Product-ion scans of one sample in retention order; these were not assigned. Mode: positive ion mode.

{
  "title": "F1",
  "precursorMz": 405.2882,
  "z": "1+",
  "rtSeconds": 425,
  "peak_list": [[74.0971, 9999], [80.9486, 604], [82.9455, 1388], [303.3415, 1384]]
}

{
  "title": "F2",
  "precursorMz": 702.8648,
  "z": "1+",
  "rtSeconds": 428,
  "peak_list": [[90.9772, 6786], [129.9873, 301], [158.9643, 6186], [222.1123, 389], [226.9515, 9999], [362.9258, 607]]
}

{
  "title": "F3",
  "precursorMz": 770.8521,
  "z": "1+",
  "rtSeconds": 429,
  "peak_list": [[74.0970, 770], [90.9771, 6406], [129.9874, 415], [158.9642, 6049], [226.9515, 9999], [294.9388, 310], [303.3470, 356], [362.9268, 1077]]
}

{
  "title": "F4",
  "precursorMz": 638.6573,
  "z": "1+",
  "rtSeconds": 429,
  "peak_list": [[57.0707, 705], [74.0971, 3828], [281.2955, 2563], [282.2792, 9384], [283.2633, 1909], [299.3060, 2500], [309.3263, 2346], [310.3105, 9999], [311.2949, 1471], [327.3376, 2406], [565.5677, 1092]]
}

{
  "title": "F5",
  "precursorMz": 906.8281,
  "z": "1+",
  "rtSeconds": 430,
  "peak_list": [[74.0970, 621], [90.9772, 4062], [158.9640, 4699], [219.2493, 914], [219.2733, 565], [226.9515, 9999], [226.9766, 497], [265.9627, 362], [294.9392, 462], [362.9258, 1876], [430.9100, 616], [455.2295, 340]]
}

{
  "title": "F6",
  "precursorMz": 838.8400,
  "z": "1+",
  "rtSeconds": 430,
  "peak_list": [[74.0969, 961], [90.9772, 4438], [158.9642, 4841], [218.1379, 943], [218.1635, 424], [226.9515, 9999], [226.9768, 471], [265.9631, 323], [294.9376, 558], [362.9264, 1532], [430.9137, 442]]
}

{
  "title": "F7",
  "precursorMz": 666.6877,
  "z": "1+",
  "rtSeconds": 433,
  "peak_list": [[74.0971, 1950], [90.9767, 312], [309.3258, 2517], [310.3104, 9999], [327.3371, 2396], [593.5951, 514]]
}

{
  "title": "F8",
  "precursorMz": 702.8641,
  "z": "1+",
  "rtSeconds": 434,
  "peak_list": [[90.9772, 6347], [158.9642, 6274], [226.9516, 9999], [294.9378, 336], [362.9274, 640]]
}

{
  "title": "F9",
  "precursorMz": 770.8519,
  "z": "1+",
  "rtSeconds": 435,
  "peak_list": [[74.0970, 736], [90.9772, 6811], [158.9641, 6171], [226.9516, 9999], [294.9403, 319], [303.3392, 631], [362.9263, 1103]]
}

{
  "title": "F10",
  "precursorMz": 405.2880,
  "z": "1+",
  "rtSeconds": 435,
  "peak_list": [[74.0971, 9999], [80.9481, 580], [82.9453, 1036], [90.9764, 520], [103.9825, 536], [121.0685, 579], [185.1592, 876], [249.9916, 538], [297.7748, 471], [309.8424, 495], [320.6593, 489]]
}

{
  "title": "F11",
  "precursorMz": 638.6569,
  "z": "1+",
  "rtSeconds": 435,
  "peak_list": [[57.0706, 673], [74.0971, 3589], [281.2955, 2722], [282.2793, 9911], [283.2635, 1352], [299.3061, 2695], [309.3263, 2951], [310.3105, 9999], [311.2938, 1267], [327.3369, 2181], [565.5665, 1121]]
}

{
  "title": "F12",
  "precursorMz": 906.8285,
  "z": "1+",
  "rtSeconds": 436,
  "peak_list": [[74.0970, 516], [90.9771, 3735], [129.9882, 343], [158.9642, 4384], [226.9516, 9999], [226.9770, 592], [242.7912, 309], [294.9403, 570], [303.3318, 632], [362.9271, 2153], [430.9141, 1002]]
}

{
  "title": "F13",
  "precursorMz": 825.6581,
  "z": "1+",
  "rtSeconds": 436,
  "peak_list": [[60.0243, 351], [74.0971, 2807], [81.9301, 345], [91.1004, 355], [160.9670, 305], [161.8217, 347], [219.2659, 1327], [265.8090, 345], [272.3208, 344], [303.3234, 459], [573.9066, 395], [825.6564, 9999]]
}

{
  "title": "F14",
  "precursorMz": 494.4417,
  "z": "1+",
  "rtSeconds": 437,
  "peak_list": [[57.0707, 679], [63.0252, 479], [69.0709, 463], [74.0970, 9999], [106.9958, 501], [168.2005, 620], [425.4301, 617]]
}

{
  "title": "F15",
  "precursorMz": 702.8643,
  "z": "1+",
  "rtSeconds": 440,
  "peak_list": [[90.9771, 7343], [158.9642, 6542], [226.9514, 9999], [362.9255, 564]]
}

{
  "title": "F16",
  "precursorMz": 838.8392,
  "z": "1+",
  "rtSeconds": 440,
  "peak_list": [[74.0971, 895], [90.9771, 4548], [158.9642, 4938], [226.9516, 9999], [294.9404, 385], [362.9259, 1463], [430.9131, 393]]
}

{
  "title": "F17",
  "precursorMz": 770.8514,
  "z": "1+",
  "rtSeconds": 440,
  "peak_list": [[74.0970, 585], [90.9772, 5356], [158.9642, 5585], [220.1697, 603], [226.9516, 9999], [294.9373, 373], [362.9242, 985]]
}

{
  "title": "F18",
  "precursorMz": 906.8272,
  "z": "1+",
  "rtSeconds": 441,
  "peak_list": [[74.0970, 327], [90.9772, 4045], [158.9641, 5693], [226.9515, 9999], [294.9379, 502], [303.3149, 447], [303.3477, 312], [362.9269, 1998], [430.9118, 383]]
}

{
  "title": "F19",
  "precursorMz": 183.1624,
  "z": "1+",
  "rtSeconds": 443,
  "peak_list": [[57.0707, 864], [72.9377, 926], [74.0970, 9999], [90.9484, 387], [113.9639, 2176], [131.9742, 1349], [141.9587, 323], [154.9902, 369], [159.9691, 631]]
}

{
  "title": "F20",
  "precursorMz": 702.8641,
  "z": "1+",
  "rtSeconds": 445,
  "peak_list": [[90.9771, 7021], [158.9641, 6337], [226.9516, 9999], [362.9240, 523]]
}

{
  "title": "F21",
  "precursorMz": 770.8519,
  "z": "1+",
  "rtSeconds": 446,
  "peak_list": [[74.0970, 539], [90.9771, 5707], [158.9642, 5727], [226.9515, 9999], [294.9382, 454], [303.3410, 556], [362.9265, 1254]]
}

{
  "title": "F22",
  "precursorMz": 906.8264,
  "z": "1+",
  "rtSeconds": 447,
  "peak_list": [[74.0971, 560], [90.9771, 4526], [158.9641, 4680], [226.9514, 9999], [294.9394, 509], [362.9268, 2237], [430.9128, 881]]
}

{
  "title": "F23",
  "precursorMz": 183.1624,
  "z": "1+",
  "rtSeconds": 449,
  "peak_list": [[57.0706, 582], [72.9376, 613], [74.0970, 9999], [90.9481, 326], [113.9641, 1247], [131.9748, 776]]
}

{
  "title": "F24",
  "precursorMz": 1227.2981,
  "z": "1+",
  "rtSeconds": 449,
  "peak_list": [[90.9768, 1208], [158.9637, 607], [166.9129, 467], [216.9220, 1456], [226.9529, 1870], [265.9580, 424], [303.3075, 514], [303.3434, 1139], [352.8964, 753], [365.7597, 421], [556.8439, 459], [1227.2998, 9999]]
}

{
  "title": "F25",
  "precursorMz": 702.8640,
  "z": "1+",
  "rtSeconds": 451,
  "peak_list": [[90.9771, 7187], [158.9642, 5859], [226.9515, 9999], [362.9286, 456]]
}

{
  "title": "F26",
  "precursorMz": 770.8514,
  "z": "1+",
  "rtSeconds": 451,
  "peak_list": [[74.0969, 496], [90.9772, 6284], [158.9643, 5829], [217.2617, 1212], [226.9516, 9999], [294.9384, 317], [362.9279, 848]]
}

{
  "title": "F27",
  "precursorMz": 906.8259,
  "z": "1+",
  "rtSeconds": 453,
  "peak_list": [[90.9771, 4743], [158.9641, 5312], [226.9515, 9999], [294.9388, 503], [362.9263, 1882], [430.9142, 781]]
}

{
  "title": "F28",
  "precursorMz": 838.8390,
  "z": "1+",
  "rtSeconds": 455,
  "peak_list": [[90.9772, 4382], [158.9642, 4650], [226.9515, 9999], [294.9391, 565], [362.9263, 1961], [430.9141, 683]]
}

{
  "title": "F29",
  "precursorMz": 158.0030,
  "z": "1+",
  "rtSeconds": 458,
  "peak_list": [[75.9360, 394], [78.9976, 1167], [97.0081, 3198], [106.9923, 3015], [116.9617, 433], [125.0027, 9999], [134.9724, 599], [148.0186, 767]]
}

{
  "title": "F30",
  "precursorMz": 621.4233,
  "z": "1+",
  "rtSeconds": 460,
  "peak_list": [[74.0970, 9999], [80.9482, 301], [147.1855, 923], [183.1625, 5410], [185.1593, 1389], [303.3257, 624]]
}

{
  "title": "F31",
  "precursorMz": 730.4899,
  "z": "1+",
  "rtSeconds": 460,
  "peak_list": [[61.9595, 356], [74.0971, 9999], [147.1857, 1658], [183.1624, 8183], [185.1595, 1273], [219.9943, 687], [220.0180, 658], [297.8400, 421], [393.3902, 362], [444.2115, 423], [668.8766, 386]]
}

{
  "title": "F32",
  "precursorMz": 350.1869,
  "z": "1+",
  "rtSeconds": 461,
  "peak_list": [[53.0538, 413], [74.0971, 9999], [80.9480, 571], [96.0787, 1335], [132.0552, 6918], [174.2158, 470], [213.1063, 497], [303.3302, 1081]]
}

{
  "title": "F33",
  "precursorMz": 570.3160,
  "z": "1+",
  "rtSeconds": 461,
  "peak_list": [[66.9128, 456], [74.0970, 6894], [80.9484, 682], [96.0789, 1089], [114.9751, 535], [132.0552, 9999], [134.0524, 2250], [183.1625, 1421], [205.1449, 823], [241.1191, 656], [279.8785, 543], [369.9494, 620], [461.0757, 575]]
}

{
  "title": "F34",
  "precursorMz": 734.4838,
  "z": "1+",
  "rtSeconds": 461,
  "peak_list": [[70.0758, 418], [74.0971, 9999], [147.1855, 1234], [175.2219, 478], [183.1626, 5595], [185.1592, 5371], [192.0969, 495], [221.0472, 1200], [294.2256, 587], [294.8502, 465], [306.0135, 509], [403.2895, 490]]
}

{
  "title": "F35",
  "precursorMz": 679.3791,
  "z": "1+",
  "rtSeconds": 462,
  "peak_list": [[74.0970, 5605], [96.0789, 822], [132.0552, 9999], [134.0520, 2031], [147.1861, 442], [180.1970, 315], [183.1624, 1599], [185.1591, 514], [202.7954, 301], [205.1447, 1401], [241.1196, 1158], [241.8540, 330], [243.1174, 704], [303.3363, 507], [350.1851, 776], [352.1831, 490]]
}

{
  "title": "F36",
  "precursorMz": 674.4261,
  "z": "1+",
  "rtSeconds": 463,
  "peak_list": [[52.9623, 350], [74.0971, 9999], [107.0212, 351], [147.1852, 1182], [183.1626, 7690], [185.1597, 1655], [358.1145, 367]]
}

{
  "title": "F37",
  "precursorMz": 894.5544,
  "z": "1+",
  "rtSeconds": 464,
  "peak_list": [[74.0971, 9252], [147.1856, 1640], [183.1622, 9999], [185.1597, 3410], [237.2321, 385], [286.2742, 434], [292.2287, 702], [294.2252, 726], [303.3151, 629], [303.3487, 474], [363.7193, 519], [365.2179, 450], [401.2935, 1712], [403.2915, 2751], [405.2883, 1084]]
}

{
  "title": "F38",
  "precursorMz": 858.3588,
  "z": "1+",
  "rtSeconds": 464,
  "peak_list": [[74.0971, 9999], [147.1850, 513], [169.1243, 425], [183.1630, 2018], [185.1592, 489], [297.9001, 586], [309.0334, 561], [311.0345, 729], [420.0946, 1248], [422.1038, 464], [640.9857, 489], [790.1486, 481]]
}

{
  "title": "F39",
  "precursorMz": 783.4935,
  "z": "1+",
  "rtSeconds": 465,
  "peak_list": [[74.0971, 9071], [124.8955, 550], [147.1855, 1117], [183.1624, 9999], [185.1590, 1105], [292.2280, 1097], [401.2978, 705], [403.2878, 740], [427.8967, 636], [534.7604, 594], [628.2770, 503], [698.0461, 553], [738.9030, 579]]
}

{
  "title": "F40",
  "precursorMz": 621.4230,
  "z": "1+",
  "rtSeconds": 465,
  "peak_list": [[74.0971, 9999], [147.1857, 1003], [183.1625, 5112], [185.1594, 1268]]
}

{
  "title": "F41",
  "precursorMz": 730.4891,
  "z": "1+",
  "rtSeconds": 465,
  "peak_list": [[74.0971, 9999], [147.1857, 1363], [183.1624, 7890], [185.1594, 1515], [292.2285, 331]]
}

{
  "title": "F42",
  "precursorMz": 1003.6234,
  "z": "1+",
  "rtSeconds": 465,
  "peak_list": [[74.0970, 6757], [147.1862, 1214], [183.1624, 9999], [185.1594, 3989], [401.2935, 1865], [403.2901, 2829], [430.4121, 765]]
}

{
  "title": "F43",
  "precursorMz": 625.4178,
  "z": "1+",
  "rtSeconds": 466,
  "peak_list": [[74.0971, 9999], [75.1003, 306], [147.1860, 1103], [183.1622, 2666], [185.1593, 3545]]
}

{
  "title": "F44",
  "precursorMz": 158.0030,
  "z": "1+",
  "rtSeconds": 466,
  "peak_list": [[72.0815, 360], [78.9976, 1093], [97.0081, 3313], [106.9923, 3027], [113.0603, 313], [125.0027, 9999], [148.0186, 500]]
}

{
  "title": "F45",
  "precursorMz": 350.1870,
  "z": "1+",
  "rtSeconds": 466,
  "peak_list": [[58.6068, 635], [74.0971, 9999], [96.0789, 1776], [100.4737, 535], [124.2540, 634], [127.2510, 573], [132.0553, 7328], [201.3587, 556], [224.5746, 1071], [240.4506, 607], [266.6827, 593], [274.5514, 641]]
}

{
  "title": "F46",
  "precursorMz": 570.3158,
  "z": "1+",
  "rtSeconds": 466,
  "peak_list": [[74.0971, 7992], [96.0787, 1228], [132.0552, 9999], [134.0524, 2158], [156.0255, 301], [183.1623, 1177], [205.1444, 1013], [217.8855, 348], [243.1171, 582], [303.3373, 468]]
}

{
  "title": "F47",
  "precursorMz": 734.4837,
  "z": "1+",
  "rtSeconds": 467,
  "peak_list": [[74.0971, 9999], [75.1004, 307], [147.1856, 1348], [183.1624, 5327], [184.1655, 316], [185.1594, 4599], [217.7859, 432]]
}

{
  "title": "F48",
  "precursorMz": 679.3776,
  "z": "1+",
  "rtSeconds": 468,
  "peak_list": [[74.0971, 6620], [96.0787, 943], [132.0552, 9999], [134.0525, 1705], [147.1854, 498], [183.1624, 2346], [185.1590, 688], [205.1440, 1341], [207.1420, 330], [241.1205, 911], [243.1174, 545], [350.1855, 849], [352.1824, 967]]
}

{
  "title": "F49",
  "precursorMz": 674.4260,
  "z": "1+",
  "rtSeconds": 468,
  "peak_list": [[74.0971, 9999], [147.1857, 1361], [183.1623, 8549], [185.1596, 1323], [303.3217, 368]]
}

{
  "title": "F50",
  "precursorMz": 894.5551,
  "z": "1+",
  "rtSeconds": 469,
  "peak_list": [[74.0970, 7206], [147.1857, 1366], [183.1623, 9999], [185.1592, 3025], [292.2280, 563], [294.2259, 436], [401.2936, 1398], [403.2914, 1974], [405.2860, 342]]
}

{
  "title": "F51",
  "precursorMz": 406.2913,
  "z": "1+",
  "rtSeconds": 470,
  "peak_list": [[74.0971, 9999], [75.1003, 2571], [147.1850, 511], [185.1608, 478], [186.1626, 632], [294.7040, 495], [303.3076, 615], [303.3429, 1334]]
}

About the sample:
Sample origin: Bacillus subtilis
Treatment: sulfamethoxazole
Data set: ChemProp2-Xenobiotic Metabolism
Keywords: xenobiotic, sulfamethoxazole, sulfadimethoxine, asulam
